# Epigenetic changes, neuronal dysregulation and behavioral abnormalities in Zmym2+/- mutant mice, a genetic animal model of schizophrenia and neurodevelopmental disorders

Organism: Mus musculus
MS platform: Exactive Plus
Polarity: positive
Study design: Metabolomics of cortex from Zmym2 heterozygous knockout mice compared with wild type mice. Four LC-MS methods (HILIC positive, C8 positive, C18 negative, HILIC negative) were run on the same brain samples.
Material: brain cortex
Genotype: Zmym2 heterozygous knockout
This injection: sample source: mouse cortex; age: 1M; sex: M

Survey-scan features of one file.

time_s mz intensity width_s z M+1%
384 432.332 9.3e4 3 - -
384 419.349 8.4e4 7 - -
385 430.389 1.9e5 15 - -
385 397.367 1.5e5 9 1 23
386 343.321 1.3e5 9 1 24
386 578.386 9.2e4 7 - -
386 372.347 9.2e4 7 - -
386 431.392 7.1e4 10 - -
387 409.329 2.9e5 8 - -
387 355.321 2.3e5 6 1 25
387 345.336 1.1e5 3 - -
387 566.442 9.3e4 3 1 31
387 688.499 9.0e4 3 1 52
387 369.351 8.2e4 4 - -
387 367.318 5.7e5 4 1 22
387 571.397 3.4e5 4 1 42
387 385.346 2.9e5 4 1 31
387 425.339 6.6e5 4 1 29
387 547.491 8.2e4 4 - -
388 638.422 1.1e5 3 1 41
388 312.326 3.7e5 4 1 21
388 546.488 2.3e5 4 - -
388 334.308 9.9e4 3 - -
391 417.300 9.6e4 9 - -
391 511.435 9.6e4 29 - -
391 659.482 7.8e4 5 2 77
392 637.468 8.5e4 3 - -
392 615.456 9.6e4 4 2 60
393 577.447 1.2e5 8 2 64
393 378.336 1.0e5 4 1 26
393 571.428 9.8e4 3 2 61
393 593.442 9.7e4 3 2 70
394 385.331 2.4e5 4 1 24
394 549.414 1.2e5 4 - -
394 407.313 1.2e5 5 - -
394 319.928 7.3e4 64 - -
395 568.493 1.4e5 56 - -
395 549.917 8.5e4 3 2 48
395 321.315 7.2e5 3 1 23
395 396.394 3.6e5 3 1 32
395 718.632 1.4e5 3 - -
395 302.938 1.1e5 65 - -
395 282.279 9.0e4 10 - -
395 701.618 8.7e4 3 1 68
395 411.430 8.4e4 3 - -
395 445.301 7.7e4 3 - -
396 398.374 2.5e5 4 1 28
396 437.446 1.2e5 4 1 31
396 690.600 9.0e4 3 - -
396 527.402 8.2e4 3 - -
396 421.334 8.0e4 11 - -
396 397.379 8.6e4 3 - -
396 347.294 1.3e5 3 1 26
396 383.399 8.5e4 4 - -
397 780.637 1.7e5 5 1 22
397 226.216 8.1e4 10 - -
397 444.367 7.4e4 5 - -
397 483.376 7.4e4 5 2 59
397 414.430 1.4e5 4 1 33
398 746.662 5.7e5 3 1 53
398 494.306 8.8e4 3 - -
398 425.302 5.7e5 4 1 27
398 418.389 5.1e5 3 1 29
398 514.447 1.2e5 29 - -
398 295.299 1.1e5 4 - -
398 436.412 1.0e5 4 - -
399 827.636 6.3e5 4 1 55
399 795.668 3.4e5 2 1 44
399 729.403 1.6e5 4 1 45
399 226.951 9.1e4 89 - -
399 435.344 1.4e5 11 - -
399 478.177 1.2e5 3 1 48
400 371.101 9.5e4 10 - -
401 484.435 1.5e5 13 1 43
401 411.383 1.1e5 10 - -
401 771.575 9.8e4 8 - -
401 453.393 3.3e5 5 1 36
401 799.605 1.3e5 9 - -
401 475.376 1.3e5 6 1 35
401 854.650 1.2e5 7 - -
401 420.383 9.9e4 4 1 37
402 419.286 1.9e5 10 1 29
402 423.344 1.5e5 6 - -
402 435.383 1.0e5 5 1 31
402 628.194 3.2e5 4 1 63
402 419.277 8.1e4 10 - -
402 441.265 7.4e4 9 - -
403 419.339 1.8e5 8 - -
403 855.653 8.1e4 6 - -
403 293.174 2.0e5 11 - -
404 444.404 2.0e5 15 - -
404 793.538 7.9e4 2 - -
404 518.421 1.7e5 10 1 40
404 606.467 1.2e5 7 2 88
404 568.192 1.5e5 3 1 55
404 492.404 1.4e5 11 - -
405 275.164 2.7e5 10 1 21
406 425.339 5.4e5 4 1 33
406 638.421 1.5e5 4 1 38
406 400.352 1.1e5 10 - -
